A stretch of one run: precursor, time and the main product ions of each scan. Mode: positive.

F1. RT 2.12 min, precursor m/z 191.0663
big peaks [over 33%]: 144.0995 / 191.0666. mid-size peaks [8 to 33%]: 145.1003 / 146.0342 / 150.0560 / 172.0934 / 173.9616. small peaks [up to 8%]: 118.0820 / 137.1267 / 149.0815 / 155.0648 / 180.0311.

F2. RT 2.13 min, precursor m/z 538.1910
big peaks [over 33%]: 337.1047. mid-size peaks [8 to 33%]: 303.0859 / 338.1059. small peaks [up to 8%]: 223.0904 / 225.1116 / 304.0884 / 339.1167 / 339.1305 / 435.1274.

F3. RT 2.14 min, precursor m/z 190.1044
big peaks [over 33%]: 144.0984. mid-size peaks [8 to 33%]: 118.0796 / 145.1003 / 172.0948 / 190.1049. small peaks [up to 8%]: 106.9837 / 113.9586 / 127.0555 / 139.0056 / 148.0778 / 155.1060 / 167.0627 / 171.1040.

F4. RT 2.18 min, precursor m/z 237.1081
big peaks [over 33%]: 237.1096. mid-size peaks [8 to 33%]: 218.0746. small peaks [up to 8%]: 81.0599 / 105.0308 / 123.0384 / 150.0516 / 163.0729 / 163.0928 / 165.0865 / 165.1229 / 165.9584 / 173.0075 / 181.0562 / 191.1441 / 197.0092 / 198.0494 / 203.0297 / 203.1514 / 217.0346 / 221.0452 / 223.0268 / 225.0728.

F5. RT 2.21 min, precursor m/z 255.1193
big peaks [over 33%]: 255.1179. mid-size peaks [8 to 33%]: 86.0539 / 112.0816 / 125.0522 / 137.1344 / 157.0625 / 175.0887 / 176.1070 / 191.1066 / 237.0759 / 239.1009 / 239.1344. small peaks [up to 8%]: 170.0833 / 177.1021 / 195.0624 / 195.0924 / 195.1248 / 205.0860 / 205.1196 / 231.0863 / 251.0820 / 253.1033.

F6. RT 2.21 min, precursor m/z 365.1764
big peaks [over 33%]: 347.1659 / 365.1773. mid-size peaks [8 to 33%]: 324.2014. small peaks [up to 8%]: 165.0939 / 167.0715 / 170.0636 / 181.0479 / 185.0737 / 264.1076 / 269.0202 / 269.0700 / 277.0715 / 285.0284 / 286.0744 / 305.1412 / 324.2446 / 325.2074 / 327.1675 / 348.1053 / 349.1696 / 358.1300 / 363.1366.

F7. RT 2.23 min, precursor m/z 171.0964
big peaks [over 33%]: 171.0977. mid-size peaks [8 to 33%]: 97.0547 / 143.1027 / 160.0733. small peaks [up to 8%]: 83.0795 / 113.0517 / 158.0583 / 168.0487.

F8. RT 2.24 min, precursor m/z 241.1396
big peaks [over 33%]: 241.1399. mid-size peaks [8 to 33%]: 223.0544. small peaks [up to 8%]: 85.0225 / 85.0341 / 85.0603 / 99.0306 / 116.9834 / 149.0941 / 151.0317 / 162.0962 / 165.0808 / 181.0494 / 181.0794 / 183.0961 / 205.0755 / 205.1203 / 217.0429 / 219.0207 / 222.1222 / 222.1798 / 223.1058 / 239.1190.

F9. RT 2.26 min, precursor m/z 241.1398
big peaks [over 33%]: 241.1387. mid-size peaks [8 to 33%]: 97.0593 / 124.0330 / 130.0724 / 133.0965 / 153.0824 / 161.1343 / 163.0784 / 163.1061 / 164.0721 / 198.1454 / 201.0241 / 205.1237 / 207.0986. small peaks [up to 8%]: 115.0708 / 164.0904 / 165.0553 / 175.1176 / 178.1350 / 179.1024 / 183.0919 / 222.0809.

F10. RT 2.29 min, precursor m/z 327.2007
big peaks [over 33%]: 89.0538 / 133.0817 / 177.1088 / 327.2010. mid-size peaks [8 to 33%]: 134.0869 / 283.1808. small peaks [up to 8%]: 90.0558 / 133.1192 / 157.0341 / 178.1136 / 195.1223 / 200.1014 / 221.1438 / 239.1488 / 259.0752 / 260.0670 / 268.0488 / 307.0366 / 309.0897 / 311.1442 / 325.1354 / 325.1635.

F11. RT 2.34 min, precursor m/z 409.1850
big peaks [over 33%]: 409.1864. mid-size peaks [8 to 33%]: 407.1898. small peaks [up to 8%]: 183.0728 / 211.0932 / 217.0578 / 227.0519 / 233.0786 / 239.1046 / 277.1106 / 278.1545 / 279.1856 / 305.2265 / 311.1404 / 316.0930 / 319.1796 / 331.0780 / 336.1807 / 342.6577 / 348.1750 / 389.1120 / 391.2006 / 407.1496.

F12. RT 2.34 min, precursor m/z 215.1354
big peaks [over 33%]: 215.1360. mid-size peaks [8 to 33%]: 95.0808 / 139.0728 / 155.1016 / 198.1461. small peaks [up to 8%]: 86.0524 / 87.0385 / 104.0640 / 106.9875 / 111.0737 / 119.0820 / 137.0237 / 137.0924 / 139.1038 / 141.0530 / 151.0571 / 151.9034 / 161.0452 / 179.0669 / 180.9855 / 204.1039 / 207.0440.

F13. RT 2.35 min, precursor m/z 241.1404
big peaks [over 33%]: 241.1385. mid-size peaks [8 to 33%]: 126.0503 / 132.0959 / 225.1492. small peaks [up to 8%]: 94.0591 / 99.0371 / 101.0558 / 119.0808 / 123.0753 / 127.0904 / 145.1019 / 152.1016 / 159.1146 / 168.0932 / 191.0959 / 194.1142 / 195.0947 / 197.1232 / 201.0390 / 215.0736 / 222.0733 / 223.1249.

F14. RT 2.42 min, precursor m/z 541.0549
big peaks [over 33%]: 271.0309 / 283.1505 / 479.2473. mid-size peaks [8 to 33%]: 156.0071 / 181.0474 / 272.0357 / 281.1358 / 480.2489 / 539.2695. small peaks [up to 8%]: 182.0575 / 199.0559 / 219.0975 / 265.1364 / 273.0297 / 279.1191 / 281.1010 / 284.1571 / 295.1146 / 325.0883 / 337.1074 / 343.1098 / 539.1685.

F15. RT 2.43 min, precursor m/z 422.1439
big peaks [over 33%]: 137.0564 / 268.0792. mid-size peaks [8 to 33%]: 167.0697 / 175.1050 / 176.1013 / 180.9921 / 197.0760 / 197.9467 / 211.0889 / 233.0804 / 235.0891 / 238.0276 / 249.1191 / 250.0731 / 274.1445 / 291.0847 / 320.1511 / 348.1249 / 350.0672 / 391.1955 / 404.1349 / 422.1407.

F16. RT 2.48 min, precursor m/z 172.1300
big peaks [over 33%]: 172.1312. mid-size peaks [8 to 33%]: 113.0528 / 130.9906 / 159.0664. small peaks [up to 8%]: 93.0637 / 109.0923 / 111.1134 / 113.0317 / 126.9334 / 131.9998 / 136.1129 / 141.0445 / 150.0093 / 153.1245 / 154.1119 / 163.0115.

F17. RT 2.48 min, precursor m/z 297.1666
big peaks [over 33%]: 297.1663. mid-size peaks [8 to 33%]: 81.0664 / 97.0587 / 135.1161 / 146.0625 / 151.0592 / 165.0941 / 182.0387 / 183.0973 / 191.1389 / 196.1231 / 209.1237 / 223.0978 / 225.0685 / 252.1279 / 257.2475 / 260.1251 / 261.0383 / 279.1267 / 279.1669 / 295.0943 / 295.1489.

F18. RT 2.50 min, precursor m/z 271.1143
big peaks [over 33%]: 271.1126. mid-size peaks [8 to 33%]: 156.0138 / 235.1299. small peaks [up to 8%]: 124.0718 / 135.0773 / 138.0511 / 148.0615 / 159.0780 / 162.0804 / 166.0567 / 169.1117 / 171.0757 / 179.0447 / 189.1095 / 195.9623 / 214.0960 / 215.1255 / 217.1166 / 219.1118 / 264.1456 / 269.0909 / 269.1572.

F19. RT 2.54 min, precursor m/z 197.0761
big peaks [over 33%]: 197.0746. mid-size peaks [8 to 33%]: 155.0689 / 174.0717 / 179.1020. small peaks [up to 8%]: 95.0384 / 107.0805 / 109.0959 / 115.0350 / 139.1075 / 140.0438 / 171.0285 / 181.0861 / 181.1200.

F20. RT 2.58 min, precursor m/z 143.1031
big peaks [over 33%]: 97.0953 / 125.0922 / 143.1030. mid-size peaks [8 to 33%]: 83.0800 / 107.0772. small peaks [up to 8%]: 79.0549 / 81.0630 / 85.0603 / 97.0655.

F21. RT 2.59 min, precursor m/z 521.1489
big peaks [over 33%]: 126.1228 / 457.1473. mid-size peaks [8 to 33%]: 127.1252 / 133.0810 / 219.1045 / 267.1516 / 281.1336 / 321.1314 / 337.1082 / 458.1348 / 458.1599 / 459.1459 / 503.3021 / 504.3060 / 519.2045 / 519.2379 / 521.1457. small peaks [up to 8%]: 261.1070 / 277.1042 / 279.1160 / 449.2708 / 518.2298.

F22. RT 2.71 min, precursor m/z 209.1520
big peaks [over 33%]: 123.0797 / 133.0966 / 137.0907 / 149.0566 / 151.1089 / 209.1500. mid-size peaks [8 to 33%]: 105.0292 / 107.0772 / 119.0818 / 121.0901 / 135.0778 / 149.1348 / 150.0858 / 151.0686 / 175.1201 / 176.0233 / 191.1389 / 192.1378 / 193.0875 / 193.1174 / 196.0882. small peaks [up to 8%]: 123.1127.

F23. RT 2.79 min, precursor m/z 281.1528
big peaks [over 33%]: 107.0446 / 133.0614 / 147.0788 / 187.1105 / 281.1487. mid-size peaks [8 to 33%]: 105.0296 / 122.0590 / 134.0632 / 139.0434 / 148.0859 / 160.9985 / 161.0927 / 165.0890 / 183.0992 / 188.0926 / 265.1400 / 268.0926. small peaks [up to 8%]: 146.0712 / 173.0913 / 208.8225 / 258.1671 / 263.0799.

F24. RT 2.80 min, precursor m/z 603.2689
big peaks [over 33%]: 415.1643. mid-size peaks [8 to 33%]: 245.0692 / 263.0789 / 416.1683. small peaks [up to 8%]: 227.0589 / 417.1685 / 433.1744.

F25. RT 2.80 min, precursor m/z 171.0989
big peaks [over 33%]: 83.0792 / 97.0959 / 125.0916. mid-size peaks [8 to 33%]: 107.0811 / 135.0784 / 171.1008. small peaks [up to 8%]: 79.0461 / 81.0632 / 93.0667 / 109.0955 / 111.0726 / 126.0954 / 143.1021 / 153.0846.

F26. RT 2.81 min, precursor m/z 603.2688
big peaks [over 33%]: 415.1635. mid-size peaks [8 to 33%]: 245.0680 / 263.0775 / 416.1694. small peaks [up to 8%]: 227.0573 / 291.1210 / 307.1480 / 417.1682 / 433.1745.

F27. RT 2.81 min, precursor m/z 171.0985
big peaks [over 33%]: 83.0802 / 97.0962 / 125.0925. mid-size peaks [8 to 33%]: 135.0799 / 153.0918 / 171.0979. small peaks [up to 8%]: 81.0636 / 83.0413 / 84.0840 / 101.0892 / 107.0790 / 109.0980 / 111.0755 / 125.0555 / 125.1159 / 143.1098 / 154.0642 / 155.1017.

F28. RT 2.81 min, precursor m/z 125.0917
big peaks [over 33%]: 125.0925. small peaks [up to 8%]: 81.0495 / 81.0612.

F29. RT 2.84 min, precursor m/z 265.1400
big peaks [over 33%]: 265.1402. small peaks [up to 8%]: 99.0402 / 123.0750 / 139.1082 / 151.0665 / 160.0782 / 163.1125 / 166.0685 / 167.1046 / 189.1235 / 191.0704 / 191.1061 / 197.1132 / 203.0986 / 207.1369 / 209.1157 / 221.8485 / 231.1368 / 243.0876 / 249.1481 / 250.1547 / 263.1274.

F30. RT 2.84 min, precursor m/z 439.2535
big peaks [over 33%]: 89.0537 / 133.0824 / 144.0739 / 166.0868 / 177.1079 / 188.0996 / 437.2479. mid-size peaks [8 to 33%]: 155.0948 / 210.1130 / 232.1268 / 283.1792 / 428.2578 / 437.1862. small peaks [up to 8%]: 181.0453 / 221.1369 / 223.0849 / 232.0829 / 243.1465 / 263.0877 / 265.1645 / 321.1483 / 421.2347.

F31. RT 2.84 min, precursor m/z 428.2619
big peaks [over 33%]: 89.0531 / 133.0816 / 155.0971 / 177.1094. mid-size peaks [8 to 33%]: 102.0614 / 124.0755 / 126.1239 / 146.0886 / 168.1053 / 175.0958 / 199.1225 / 221.1389 / 240.1534 / 425.7265 / 426.1870 / 426.2218 / 426.2583. small peaks [up to 8%]: 134.0830 / 156.0997 / 165.0906 / 178.1152 / 299.1118.

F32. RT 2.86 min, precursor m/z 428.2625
big peaks [over 33%]: 89.0538 / 124.0755 / 133.0807 / 155.0972 / 177.1113. mid-size peaks [8 to 33%]: 102.0635 / 111.0680 / 126.1245 / 134.0876 / 146.0933 / 178.1140 / 185.0927 / 222.1563 / 232.0807 / 265.1368 / 267.1610 / 283.1693 / 309.1921 / 373.1952 / 425.2497 / 426.1898 / 426.2544.

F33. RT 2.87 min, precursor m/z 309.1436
big peaks [over 33%]: 291.1334 / 307.1516 / 309.1443. mid-size peaks [8 to 33%]: 292.1369. small peaks [up to 8%]: 273.1233 / 289.1430 / 291.1936 / 293.1315 / 293.1832 / 293.2060.

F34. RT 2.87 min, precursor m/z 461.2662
big peaks [over 33%]: 89.0546 / 133.0811 / 144.0727 / 166.0879 / 177.1089 / 188.1010 / 210.1167 / 232.1275. mid-size peaks [8 to 33%]: 134.0836 / 155.0965 / 181.0533 / 221.1334 / 239.1418 / 243.1528 / 249.1103 / 259.0970 / 265.1425 / 276.1567 / 277.1010 / 459.1689 / 459.2407 / 461.2659.

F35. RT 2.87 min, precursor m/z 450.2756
big peaks [over 33%]: 89.0543 / 133.0811 / 177.1084. mid-size peaks [8 to 33%]: 102.0616 / 124.0766 / 134.0882 / 146.0886 / 155.0974 / 164.1029 / 175.0938 / 199.1221 / 221.1373 / 243.1502 / 265.1604 / 319.1839 / 447.2384 / 448.2330. small peaks [up to 8%]: 87.0371 / 178.1110 / 190.1200 / 281.0982 / 435.2319.

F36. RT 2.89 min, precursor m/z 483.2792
big peaks [over 33%]: 89.0534 / 133.0816 / 144.0741 / 166.0877 / 177.1098 / 188.0984 / 481.2416 / 481.2822. mid-size peaks [8 to 33%]: 87.0393 / 155.0999 / 164.0979 / 165.0877 / 210.1107 / 221.1382 / 225.1528 / 232.1294 / 254.1414 / 283.1515 / 283.1722 / 309.1877 / 427.2263 / 472.2847.

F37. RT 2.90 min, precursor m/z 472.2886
big peaks [over 33%]: 89.0535 / 124.0766 / 133.0815 / 155.1001 / 177.1095 / 469.2681. mid-size peaks [8 to 33%]: 80.0480 / 87.0405 / 102.0616 / 129.0508 / 176.1013 / 178.1180 / 199.1234 / 221.1372 / 233.0723 / 243.1577 / 263.1166 / 265.1636 / 267.1570 / 280.1128 / 469.7628 / 470.2856.

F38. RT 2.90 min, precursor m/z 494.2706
big peaks [over 33%]: 494.2718. mid-size peaks [8 to 33%]: 491.2614. small peaks [up to 8%]: 89.0539 / 124.0724 / 133.0839 / 144.0734 / 151.0358 / 155.0949 / 166.0863 / 177.1099 / 185.0776 / 188.1010 / 218.0998 / 221.1315 / 276.1511 / 283.1486 / 293.1274 / 295.0820 / 483.2825 / 491.1970 / 491.7639 / 492.2759.

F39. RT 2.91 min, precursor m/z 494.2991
big peaks [over 33%]: 89.0531 / 133.0819 / 177.1088. mid-size peaks [8 to 33%]: 102.0623 / 124.0757 / 146.0905 / 155.0943 / 199.1267 / 221.1359 / 281.1364 / 283.1450 / 483.2791 / 491.2515 / 492.2605. small peaks [up to 8%]: 80.0475 / 87.0385 / 151.0354 / 164.1022 / 243.1512 / 265.1673 / 483.7838 / 491.7639.

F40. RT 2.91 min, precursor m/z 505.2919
big peaks [over 33%]: 89.0529 / 133.0822 / 144.0750 / 166.0867 / 177.1117 / 188.0995 / 232.1274. mid-size peaks [8 to 33%]: 126.1240 / 155.0952 / 163.0700 / 199.1264 / 210.1142 / 221.1406 / 233.0742 / 254.1432 / 265.1560 / 276.1555 / 293.0868 / 293.1329 / 293.1665 / 295.1113 / 295.1486.

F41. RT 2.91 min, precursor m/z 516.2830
big peaks [over 33%]: 516.2822. mid-size peaks [8 to 33%]: 211.1687 / 513.2739. small peaks [up to 8%]: 89.0542 / 133.0835 / 135.1123 / 137.0902 / 166.0877 / 188.1033 / 191.1395 / 193.1523 / 210.1138 / 232.1345 / 233.0767 / 305.0997 / 305.1416 / 307.1498 / 309.1586 / 505.2881 / 505.7924 / 513.7845 / 514.2996.

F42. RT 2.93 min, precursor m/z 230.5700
big peaks [over 33%]: 105.0287 / 197.0091. mid-size peaks [8 to 33%]: 106.0314 / 149.0564 / 150.0584 / 160.9869 / 163.0237 / 178.9992 / 207.0519 / 215.0203 / 225.0610. small peaks [up to 8%]: 143.1032 / 145.0129 / 181.0359 / 208.0528 / 212.0920 / 223.0258.

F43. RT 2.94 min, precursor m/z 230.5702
big peaks [over 33%]: 105.0285 / 197.0104 / 215.0208. mid-size peaks [8 to 33%]: 106.0308 / 149.0562 / 150.0603 / 160.9887 / 163.0257 / 178.9997 / 181.0373 / 207.0521 / 225.0627. small peaks [up to 8%]: 145.0145 / 165.0197 / 165.9918 / 180.0050 / 198.0107 / 205.0088 / 212.0992 / 216.0266 / 219.0565 / 220.0358.

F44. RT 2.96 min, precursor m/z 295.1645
big peaks [over 33%]: 277.1543 / 295.1638. mid-size peaks [8 to 33%]: 121.0345 / 278.1577. small peaks [up to 8%]: 139.1085 / 259.1387.

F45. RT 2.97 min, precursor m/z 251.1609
big peaks [over 33%]: 251.1596. mid-size peaks [8 to 33%]: 125.0568 / 233.1537. small peaks [up to 8%]: 87.0375 / 94.0627 / 99.0745 / 123.0686 / 125.0909 / 135.0720 / 141.0794 / 153.0511 / 160.0535 / 167.0678 / 175.1097 / 192.0897 / 208.1405 / 220.1010 / 221.0769 / 235.1303 / 241.1438 / 245.1031 / 247.0798.

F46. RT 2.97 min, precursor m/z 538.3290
big peaks [over 33%]: 89.0533 / 133.0809 / 155.0959 / 177.1102 / 221.1417. mid-size peaks [8 to 33%]: 87.0404 / 139.0369 / 149.0540 / 151.0376 / 161.1144 / 163.0667 / 199.1292 / 265.1650 / 315.1398 / 325.1958 / 331.1551 / 337.1018 / 397.1906 / 535.2803 / 535.3318 / 536.2292 / 536.2928.

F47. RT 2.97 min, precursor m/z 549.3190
big peaks [over 33%]: 337.1054. mid-size peaks [8 to 33%]: 89.0542 / 233.0791 / 337.1557 / 338.1087. small peaks [up to 8%]: 126.1251 / 133.0813 / 144.0735 / 155.0925 / 163.0345 / 166.0854 / 177.1083 / 188.1024 / 210.1163 / 221.1296 / 232.1254 / 267.0863 / 339.1099 / 339.1519 / 339.1789 / 547.2245 / 547.2619.

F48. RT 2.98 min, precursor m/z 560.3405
big peaks [over 33%]: 89.0554 / 124.0783 / 133.0835 / 177.1093 / 199.1246 / 221.1350 / 337.1024 / 349.1605 / 351.1774 / 557.2437. mid-size peaks [8 to 33%]: 80.0484 / 155.0946 / 188.1084 / 201.1250 / 233.0788 / 243.1505 / 309.1888 / 338.1108 / 349.1921 / 351.1424 / 557.1741 / 558.2919.

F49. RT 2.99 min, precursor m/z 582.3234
big peaks [over 33%]: 133.0810 / 582.3207. mid-size peaks [8 to 33%]: 89.0540 / 155.0946 / 177.1093 / 199.1191 / 221.1363 / 243.1481 / 265.1610 / 267.1575 / 337.1080 / 579.3282. small peaks [up to 8%]: 102.0624 / 124.0760 / 146.0873 / 309.1820 / 336.1906 / 387.1356 / 529.2632 / 579.8262 / 580.3035 / 580.3510.

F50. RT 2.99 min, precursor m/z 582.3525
big peaks [over 33%]: 89.0540 / 133.0818 / 155.0962 / 177.1089 / 221.1378. mid-size peaks [8 to 33%]: 102.0623 / 124.0781 / 146.0897 / 178.1114 / 199.1257 / 243.1480 / 265.1623 / 267.1528 / 268.0778 / 335.1817 / 337.1010 / 571.8323 / 579.3062 / 579.3587 / 579.8486 / 580.2906 / 580.3481.

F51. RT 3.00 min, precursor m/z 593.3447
big peaks [over 33%]: 89.0543 / 133.0809 / 144.0730 / 166.0871 / 177.1102 / 188.0988 / 232.1277 / 337.1045 / 590.8171 / 591.3191. mid-size peaks [8 to 33%]: 210.1125 / 221.1327 / 254.1455 / 265.1642 / 273.0777 / 277.1004 / 281.1708 / 351.1759 / 351.2122 / 589.8177 / 590.3266 / 591.2659.

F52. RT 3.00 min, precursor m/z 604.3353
big peaks [over 33%]: 604.3354. mid-size peaks [8 to 33%]: 89.0541 / 133.0800. small peaks [up to 8%]: 134.0822 / 166.0919 / 177.1100 / 181.0422 / 188.0982 / 221.1356 / 232.1276 / 243.1522 / 254.1447 / 277.0985 / 323.1461 / 335.1856 / 351.1762 / 351.2163 / 365.1303 / 593.8403 / 601.3224 / 601.8596 / 602.3455.

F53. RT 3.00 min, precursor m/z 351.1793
big peaks [over 33%]: 235.0918 / 351.1784. mid-size peaks [8 to 33%]: 229.0981 / 236.0967 / 277.1033 / 293.1369 / 349.1624 / 349.1948. small peaks [up to 8%]: 144.0915 / 152.0408 / 156.0779 / 163.1081 / 234.1266 / 235.1235 / 240.1753 / 247.0882 / 294.1358 / 312.1639 / 333.1329 / 333.2054 / 335.2043 / 349.1201.

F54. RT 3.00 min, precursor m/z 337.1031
big peaks [over 33%]: 335.1812 / 337.1044. small peaks [up to 8%]: 99.0811 / 129.9553 / 139.0737 / 149.0574 / 175.1085 / 177.0683 / 184.1038 / 219.1385 / 233.0910 / 234.1147 / 237.0821 / 249.0635 / 263.0890 / 275.1630 / 285.0868 / 306.1070 / 320.1604 / 320.1988 / 321.2201 / 328.6501.

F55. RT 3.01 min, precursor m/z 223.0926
big peaks [over 33%]: 223.0923. small peaks [up to 8%]: 83.0418 / 83.0796 / 85.0584 / 94.0556 / 99.0434 / 106.0330 / 109.0535 / 119.0820 / 123.0476 / 125.0737 / 137.1165 / 159.0880 / 165.0866 / 167.1285 / 176.1086 / 180.1111 / 183.0911 / 193.0980 / 194.1611 / 207.1422 / 207.1702.

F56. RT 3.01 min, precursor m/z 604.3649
big peaks [over 33%]: 80.0480 / 89.0533 / 133.0828 / 144.0738 / 146.0927 / 177.1100 / 199.1263 / 221.1378 / 243.1483 / 277.1056 / 351.1856 / 365.1385 / 601.8401. mid-size peaks [8 to 33%]: 124.0772 / 155.0975 / 295.1526 / 323.1423 / 363.1840 / 444.1620 / 593.3451 / 601.3575 / 602.3119.

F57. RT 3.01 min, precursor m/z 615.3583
big peaks [over 33%]: 89.0522 / 133.0811 / 177.1087 / 188.1005 / 210.1155 / 221.1338 / 232.1302 / 254.1380 / 277.1013 / 283.1729 / 351.2151 / 365.1348 / 417.1505 / 611.8232 / 612.3146 / 613.3473. mid-size peaks [8 to 33%]: 166.0877 / 243.1489 / 297.1708 / 307.1662 / 337.0994 / 613.2480.

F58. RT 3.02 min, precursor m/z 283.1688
big peaks [over 33%]: 107.0445. mid-size peaks [8 to 33%]: 108.0474 / 133.0621 / 147.0774 / 149.0191 / 159.0913 / 170.0713 / 183.1142 / 189.1256 / 207.0636 / 223.1336 / 247.1268 / 265.1370 / 281.1364 / 281.1703. small peaks [up to 8%]: 98.0610 / 99.0411 / 129.0471 / 143.1008 / 199.0838 / 205.1143 / 269.0802.

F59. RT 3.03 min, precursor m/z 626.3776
big peaks [over 33%]: 623.0325. mid-size peaks [8 to 33%]: 89.0540 / 133.0810 / 624.0300. small peaks [up to 8%]: 80.0478 / 177.1099 / 199.1237 / 221.1266 / 243.1528 / 265.1598 / 280.1574 / 289.9470 / 295.1566 / 309.1642 / 337.1039 / 476.9936 / 478.9883 / 541.0114 / 622.0294 / 623.3225 / 623.8723 / 624.3285.

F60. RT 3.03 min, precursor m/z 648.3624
big peaks [over 33%]: 337.1040 / 648.3630. mid-size peaks [8 to 33%]: 133.0825 / 338.1132 / 443.1933 / 645.8921 / 646.3867. small peaks [up to 8%]: 89.0556 / 166.0872 / 177.1065 / 199.1229 / 210.1109 / 232.1258 / 254.1390 / 305.1306 / 309.1602 / 333.1688 / 365.1407 / 445.1794 / 611.3060 / 645.3561 / 646.2354.

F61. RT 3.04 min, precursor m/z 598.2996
big peaks [over 33%]: 184.0711 / 598.3007. mid-size peaks [8 to 33%]: 185.0742 / 283.1719 / 307.1680 / 337.1037 / 349.1818 / 595.3423. small peaks [up to 8%]: 133.0452 / 181.0456 / 308.1697 / 349.1532 / 359.1479 / 362.1828 / 379.1793 / 381.2116 / 385.1504 / 393.1620 / 399.2085 / 415.2209 / 596.2722 / 596.3540.

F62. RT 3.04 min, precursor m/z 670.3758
big peaks [over 33%]: 670.3786. mid-size peaks [8 to 33%]: 133.0816 / 667.8950 / 668.4117. small peaks [up to 8%]: 89.0537 / 144.0772 / 177.1146 / 181.0450 / 188.1068 / 199.1229 / 221.1288 / 254.1427 / 323.1792 / 351.2138 / 367.2062 / 370.2280 / 374.2083 / 381.1877 / 399.1376 / 467.2180 / 545.3310 / 667.3500.

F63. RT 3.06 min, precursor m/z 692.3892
big peaks [over 33%]: 692.3880. mid-size peaks [8 to 33%]: 689.9068 / 690.4013. small peaks [up to 8%]: 81.0277 / 133.0841 / 151.0347 / 177.1121 / 254.1442 / 309.1799 / 343.9722 / 346.2578 / 350.1554 / 350.1912 / 351.1712 / 351.2098 / 365.1960 / 367.1737 / 367.2100 / 379.2045 / 453.1271 / 567.3199 / 689.2800.

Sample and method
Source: Homo sapiens
MS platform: maXis
Sample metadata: clinical group: healthy; material: skin
Title: DrugMetabolism
